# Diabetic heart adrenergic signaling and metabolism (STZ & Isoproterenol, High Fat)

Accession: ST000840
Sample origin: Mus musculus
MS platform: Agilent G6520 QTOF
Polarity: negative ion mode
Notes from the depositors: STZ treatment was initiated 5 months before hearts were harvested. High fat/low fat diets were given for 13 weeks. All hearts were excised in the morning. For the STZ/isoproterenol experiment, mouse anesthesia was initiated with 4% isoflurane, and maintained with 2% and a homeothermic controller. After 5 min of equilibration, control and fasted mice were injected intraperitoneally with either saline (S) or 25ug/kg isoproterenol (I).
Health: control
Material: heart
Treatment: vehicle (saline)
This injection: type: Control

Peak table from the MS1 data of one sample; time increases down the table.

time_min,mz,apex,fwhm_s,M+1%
4.14,868.511,3.0e3,52,-
4.14,717.451,1.9e3,15,-
4.14,1198.185,1.9e3,9,-
4.14,746.482,1.8e3,21,-
4.14,1034.745,1.5e3,9,90
4.14,632.470,1.4e3,13,-
4.16,435.280,4.3e3,10,33
4.16,1082.745,3.8e3,15,71
4.16,273.175,2.7e3,11,-
4.16,1058.747,1.8e3,17,-
4.16,433.262,1.5e3,10,-
4.16,685.374,1.5e3,26,-
4.16,748.499,9.4e2,6,-
4.18,744.473,2.7e3,12,-
4.18,826.496,2.2e3,30,-
4.18,349.196,1.6e3,8,-
4.18,533.436,1.3e3,6,-
4.18,797.505,1.3e3,23,-
4.19,945.603,4.4e3,32,75
4.19,924.463,2.1e3,51,-
4.19,849.493,1.4e3,11,-
4.19,335.206,1.3e3,12,-
4.19,537.298,1.1e3,6,-
4.21,922.462,2.1e3,51,-
4.21,347.240,1.6e3,14,-
4.21,852.513,1.3e3,22,-
4.23,1174.185,2.9e3,8,44
4.23,467.299,2.4e3,6,-
4.23,239.118,1.8e3,10,-
4.23,95.009,1.4e3,13,-
4.23,861.520,1.4e3,14,81
4.23,921.599,1.4e3,41,-
4.23,661.373,1.3e3,8,-
4.23,804.508,1.1e3,11,-
4.23,195.130,9.2e2,15,-
4.23,836.510,8.9e2,16,-
4.23,121.024,8.4e2,8,-
4.23,893.537,8.3e2,10,-
4.24,876.544,1.7e3,13,-
4.24,252.334,9.3e2,6,-
4.24,131.028,8.0e2,8,-
4.24,205.184,7.9e2,8,-
4.26,85.025,2.3e3,62,-
4.26,850.517,2.0e3,49,58
4.26,174.023,1.9e3,18,-
4.26,218.025,1.8e3,43,-
4.26,1172.170,9.6e2,7,-
4.28,925.468,1.4e3,13,-
4.28,923.466,1.1e3,22,-
4.28,327.378,9.9e2,13,-
4.28,537.302,9.2e2,7,-
4.29,271.102,3.5e3,12,-
4.29,271.216,2.5e3,12,-
4.29,535.286,1.9e3,15,-
4.29,383.267,1.6e3,12,-
4.29,128.061,1.1e3,25,-
4.29,893.544,8.0e2,11,-
4.31,1037.043,2.0e3,37,32
4.31,108.016,9.9e2,7,-
4.31,800.507,9.6e2,14,-
4.33,346.233,1.8e3,22,-
4.34,255.123,3.4e3,16,-
4.34,156.056,2.6e3,24,-
4.34,609.351,1.3e3,12,-
4.34,1148.170,1.3e3,11,-
4.34,101.019,1.2e3,20,-
4.34,777.485,1.0e3,17,-
4.34,778.495,8.5e2,10,-
4.36,93.030,1.6e3,44,-
4.36,533.267,1.5e3,13,32
4.36,302.208,1.4e3,27,-
4.38,235.160,2.6e3,16,-
4.38,198.065,2.5e3,23,-
4.38,211.070,2.1e3,57,-
4.38,373.190,1.5e3,18,-
4.38,601.214,8.0e2,45,-
4.39,531.256,1.9e3,18,41
4.39,182.998,1.6e3,8,-
4.39,793.286,8.0e2,50,-
4.41,599.213,2.8e3,55,-
4.41,322.233,1.3e3,17,-
4.41,573.379,1.0e3,24,-
4.41,224.055,9.8e2,9,-
4.41,525.264,8.9e2,37,-
4.43,109.024,4.4e3,8,-
4.43,465.129,1.6e3,13,-
4.43,124.001,1.3e3,33,-
4.43,190.975,1.1e3,6,-
4.44,366.095,4.5e3,68,-
4.44,190.006,3.2e3,8,-
4.44,565.213,8.6e2,17,-
4.46,359.209,4.4e3,20,34
4.46,233.145,2.9e3,14,-
4.46,313.226,1.6e3,10,-
4.46,134.888,1.2e3,54,-
4.46,362.226,8.6e2,11,-
4.46,171.094,8.2e2,20,-
4.48,311.122,2.3e3,16,-
4.48,479.158,1.3e3,37,40
4.48,359.104,8.9e2,28,-
4.49,433.317,1.1e3,6,-
4.49,850.508,1.1e3,17,-
4.49,349.191,9.8e2,9,-
4.49,602.462,8.8e2,14,-
4.51,166.021,4.0e3,38,-
4.51,310.193,3.1e3,20,-
4.51,960.599,3.1e3,18,-
4.51,947.599,8.5e2,21,-
4.52,299.190,2.9e3,8,-
4.52,341.067,2.5e3,9,-
4.52,600.215,1.4e3,52,-
4.52,211.160,1.3e3,19,-
4.52,300.189,8.2e2,14,-
4.54,443.116,1.5e3,83,29
4.54,848.503,1.3e3,20,-
4.54,168.012,1.0e3,36,-
4.54,172.948,9.3e2,17,-
4.54,350.225,8.7e2,17,-
4.54,157.114,8.7e2,26,-
4.54,146.074,8.3e2,17,-
4.56,291.184,1.8e3,25,-
4.56,409.291,1.8e3,17,27
4.56,271.100,1.4e3,14,-
4.56,852.508,9.3e2,17,-
4.56,270.121,7.9e2,8,-
4.57,285.089,2.9e3,36,27
4.57,341.063,2.6e3,4,-
4.57,355.239,1.5e3,16,-
4.57,343.098,1.2e3,9,-
4.59,221.145,3.1e3,17,-
4.59,335.211,1.6e3,27,-
4.59,804.513,9.7e2,15,-
4.59,777.500,9.4e2,15,-
4.59,505.239,8.2e2,22,-
4.61,269.117,4.1e3,24,-
4.62,365.221,1.6e3,8,-
4.62,407.277,1.2e3,20,-
4.62,222.143,8.2e2,10,-
4.64,452.124,8.9e2,14,-
4.67,815.520,1.0e3,32,-
4.67,333.198,9.0e2,17,-
4.69,834.488,1.1e3,63,-
4.71,170.003,1.1e3,25,-
4.71,844.515,9.6e2,18,-
4.71,137.028,8.2e2,23,-
4.72,529.140,8.1e2,24,-
4.74,89.038,2.8e3,65,-
4.74,145.994,2.4e3,68,-
4.74,112.979,2.1e3,13,-
4.74,310.197,1.4e3,10,-
4.74,481.239,1.1e3,17,-
4.76,289.056,9.4e2,14,-
4.76,381.093,8.4e2,16,-
4.76,113.042,8.3e2,9,-
4.76,92.923,8.1e2,44,-
4.77,385.246,1.5e3,22,-
4.77,288.071,1.5e3,30,-
4.77,203.985,1.0e3,56,-
4.77,371.229,7.9e2,19,-
4.79,153.012,4.5e3,9,-
4.79,1033.959,1.9e3,13,-
4.79,109.023,1.1e3,8,-
4.81,379.344,1.5e3,29,-
4.81,885.580,1.1e3,48,72
4.81,147.989,9.6e2,65,-
4.82,190.009,3.6e3,72,-
4.82,480.292,8.0e2,26,-
4.84,147.038,2.9e3,26,-
4.86,195.129,2.2e3,19,-
4.86,719.462,1.5e3,16,-
4.86,485.306,1.2e3,13,-
4.86,377.213,9.6e2,28,-
4.86,300.077,8.7e2,37,-
4.86,452.122,8.3e2,34,-
4.87,165.067,4.4e3,24,-
4.87,341.069,2.8e3,24,-
4.87,991.923,9.0e2,181,-
4.89,337.225,1.2e3,40,-
4.89,407.148,1.0e3,14,-
4.89,534.470,1.0e3,53,-
4.89,940.574,8.5e2,14,-
4.91,570.448,1.4e3,49,-
4.91,220.138,1.3e3,19,-
4.92,228.071,3.3e3,40,-
4.92,221.062,1.1e3,14,-
4.94,168.999,2.1e3,39,-
4.94,269.125,1.8e3,19,-
4.94,223.159,8.4e2,7,-
4.94,248.962,8.1e2,64,-
4.94,217.025,8.1e2,9,-
4.96,185.146,2.7e3,17,-
4.97,353.329,4.5e3,34,-
4.97,236.095,1.9e3,19,-
4.97,220.135,1.3e3,15,-
4.99,271.217,3.7e3,19,23
5.01,193.114,1.7e3,17,-
5.01,170.004,1.3e3,39,-
5.01,264.047,1.2e3,25,-
5.04,436.149,2.7e3,54,-
5.04,269.215,1.4e3,12,-
5.04,937.977,8.9e2,53,-
5.04,921.599,8.4e2,18,-
5.06,341.075,2.5e3,7,-
5.06,221.059,1.5e3,25,-
5.06,354.333,1.3e3,21,-
5.06,806.510,8.0e2,7,-
5.07,769.498,9.5e2,15,-
5.09,312.214,2.4e3,28,-
5.09,174.019,8.9e2,8,-
5.09,850.527,8.8e2,23,-
5.09,571.450,8.2e2,39,-
5.11,131.058,3.6e3,73,-
5.11,97.023,1.8e3,63,-
5.11,150.034,1.3e3,38,-
5.11,98.002,1.2e3,33,-
5.11,168.015,9.4e2,8,-
5.11,126.014,8.1e2,46,-
5.14,898.466,1.9e3,55,58
5.14,301.080,1.1e3,34,-
5.14,938.964,8.7e2,22,-
5.14,245.969,8.6e2,33,-
5.16,212.058,1.7e3,56,-
5.16,318.051,1.1e3,29,-
5.16,381.100,9.5e2,5,-
5.17,837.518,1.4e3,13,-
5.17,241.203,1.3e3,4,-
5.19,341.076,2.2e3,12,-
5.19,806.204,9.1e2,6,-
5.20,241.084,1.3e3,12,-
5.20,640.524,1.1e3,33,-
5.22,473.166,3.3e3,54,-
5.22,1051.035,1.9e3,66,-
5.22,241.082,1.7e3,45,-
5.22,994.557,1.4e3,43,97
5.24,341.070,2.1e3,9,-
5.24,241.198,1.2e3,7,-
5.24,185.108,1.1e3,12,-
5.25,761.548,1.2e3,16,-
5.25,199.157,9.4e2,27,-
5.25,203.988,8.2e2,30,-
5.27,1088.641,1.2e3,50,-
5.27,635.188,9.1e2,82,-
5.30,285.094,2.2e3,9,-
5.30,474.174,1.9e3,56,-
5.32,993.553,2.3e3,47,-
5.32,269.119,1.6e3,6,-
5.32,899.464,9.8e2,12,-
5.34,169.115,1.7e3,22,-
5.34,832.601,1.6e3,39,63
5.34,496.145,1.4e3,22,-
5.34,642.533,1.0e3,103,-
5.34,640.522,9.8e2,21,-
5.34,711.918,8.3e2,115,-
5.37,769.514,1.1e3,21,-
5.37,748.488,1.0e3,20,-
5.37,311.277,9.3e2,27,-
5.37,802.538,8.2e2,58,-
5.39,393.359,2.0e3,34,-
5.39,287.149,1.1e3,48,-
5.39,180.050,9.9e2,17,-
5.39,306.039,9.7e2,17,-
5.39,739.512,7.9e2,53,-
5.42,309.200,1.5e3,15,-
5.42,278.208,1.2e3,26,-
5.42,381.093,9.0e2,11,-
5.42,822.546,9.0e2,50,-
5.42,899.472,8.4e2,25,-
5.44,211.993,2.2e3,9,-
5.44,436.146,1.7e3,17,-
5.44,241.205,1.4e3,19,-
5.44,149.039,1.0e3,39,-
5.44,892.558,9.9e2,21,-
5.45,269.224,1.3e3,7,-
5.45,310.270,1.1e3,30,-
5.45,211.118,9.6e2,12,-
5.47,436.086,2.1e3,26,-
5.47,737.510,1.5e3,98,47
5.49,962.615,1.6e3,47,-
5.49,558.124,1.1e3,12,-
5.50,573.148,1.3e3,18,-
5.52,762.550,8.8e2,9,-
5.52,391.272,8.2e2,31,-
5.52,381.087,8.2e2,15,-
5.54,315.241,3.1e3,26,22
5.54,961.610,2.3e3,51,-
5.54,407.142,1.2e3,28,-
5.54,479.159,9.9e2,56,-
5.54,349.110,8.7e2,10,-
5.55,1130.559,1.5e3,36,67
5.55,802.532,9.9e2,15,-
5.55,130.158,9.3e2,14,-
5.55,286.092,8.1e2,33,-
5.57,848.538,1.0e3,22,75
5.57,241.082,9.8e2,23,-
5.59,108.015,3.5e3,37,-
5.59,180.042,1.4e3,14,-
5.59,340.994,1.3e3,44,-
5.59,177.033,1.3e3,45,-
5.59,733.474,1.0e3,16,-
5.59,487.128,8.7e2,7,-
5.59,167.098,8.7e2,16,-
5.60,313.226,3.2e3,26,31
5.60,145.997,1.3e3,10,-
5.62,501.227,1.6e3,34,-
5.64,1108.580,1.6e3,41,-
5.64,478.067,1.4e3,31,-
5.64,271.093,1.2e3,10,-
5.64,1075.611,1.1e3,31,-
5.64,349.101,8.3e2,12,-
5.65,557.117,4.2e3,31,28
5.65,327.017,3.6e3,43,21
5.65,341.087,2.2e3,25,-
5.65,718.218,1.7e3,28,-
5.65,1110.582,1.2e3,33,-
5.65,309.199,9.1e2,6,-
5.67,543.122,2.2e3,31,-
5.67,173.109,1.7e3,23,-
5.69,464.139,4.4e3,33,-
5.69,1098.621,9.7e2,38,-
5.69,610.172,8.6e2,44,-
5.70,1132.567,1.0e3,12,-
5.70,900.482,9.1e2,13,-
5.70,306.042,9.0e2,34,-
5.72,207.002,2.0e3,15,-
5.72,696.233,1.6e3,25,43
5.72,857.336,1.4e3,25,-
5.72,326.023,1.4e3,42,-
5.74,609.170,2.7e3,41,-
5.74,581.210,1.4e3,33,-
5.74,168.012,1.1e3,45,-
5.75,733.464,1.2e3,18,69
5.77,436.081,1.2e3,10,-
5.77,800.520,1.0e3,41,-
5.77,349.107,9.9e2,17,-
5.77,776.173,8.3e2,26,-
5.79,239.067,2.7e3,67,-
5.79,180.049,1.6e3,28,-
5.79,1109.584,1.2e3,40,-
5.79,331.250,1.1e3,13,-
5.79,750.447,8.6e2,11,-
5.80,465.141,1.9e3,23,-
5.80,777.496,1.0e3,20,-
5.80,157.005,8.1e2,24,-
5.82,762.551,1.2e3,20,-
5.82,937.974,9.4e2,50,-
5.82,443.111,8.6e2,10,-
5.82,589.265,8.4e2,28,-
5.83,625.239,1.8e3,26,-
5.83,488.230,1.7e3,45,-
5.83,627.236,8.4e2,30,-
5.83,502.094,8.4e2,21,-
5.85,289.044,2.8e3,33,-
5.85,466.137,2.0e3,31,-
5.85,254.065,1.5e3,32,-
5.85,326.021,1.1e3,9,-
5.85,407.141,1.1e3,20,-
5.85,430.167,9.9e2,23,-
5.87,187.124,3.9e3,27,-
5.87,802.524,1.2e3,10,59
5.87,847.595,8.6e2,59,-
5.88,751.433,3.2e3,46,-
5.88,834.503,1.6e3,45,-
5.88,616.450,9.4e2,43,-
5.88,845.516,8.4e2,31,-
5.90,647.220,1.8e3,26,-
5.90,403.343,1.2e3,40,-
5.92,368.347,1.9e3,51,-
5.92,720.445,1.7e3,44,-
5.92,810.480,1.1e3,51,54
5.92,749.421,9.6e2,34,-
5.92,287.152,8.0e2,13,-
5.93,837.521,3.4e3,47,-
5.93,778.474,8.3e2,35,-
5.93,286.089,8.3e2,42,-
5.95,805.526,2.5e3,51,-
5.95,101.019,2.0e3,52,-
5.95,161.038,1.7e3,83,-
5.95,762.530,1.1e3,52,-
5.95,649.218,8.1e2,12,-
5.95,835.504,8.1e2,48,-
5.97,719.443,3.5e3,43,-
5.97,465.144,1.5e3,21,-
6.00,271.090,1.4e3,52,-
6.00,241.206,8.8e2,28,-
6.02,221.108,1.1e3,11,-
6.03,906.557,2.3e3,34,-
6.03,761.524,2.2e3,8,-
6.03,759.491,1.8e3,43,-
6.03,838.525,1.4e3,86,-
6.03,769.509,9.3e2,12,-
6.03,539.173,9.2e2,53,-
6.05,760.473,3.9e3,44,-
6.05,892.553,3.5e3,53,-
6.05,752.436,1.5e3,47,-
6.05,763.545,1.1e3,10,-
6.05,217.020,1.1e3,31,-
6.05,777.491,1.1e3,33,-
6.07,221.060,2.4e3,8,-
6.07,311.212,2.1e3,14,-
6.07,211.071,2.1e3,47,-
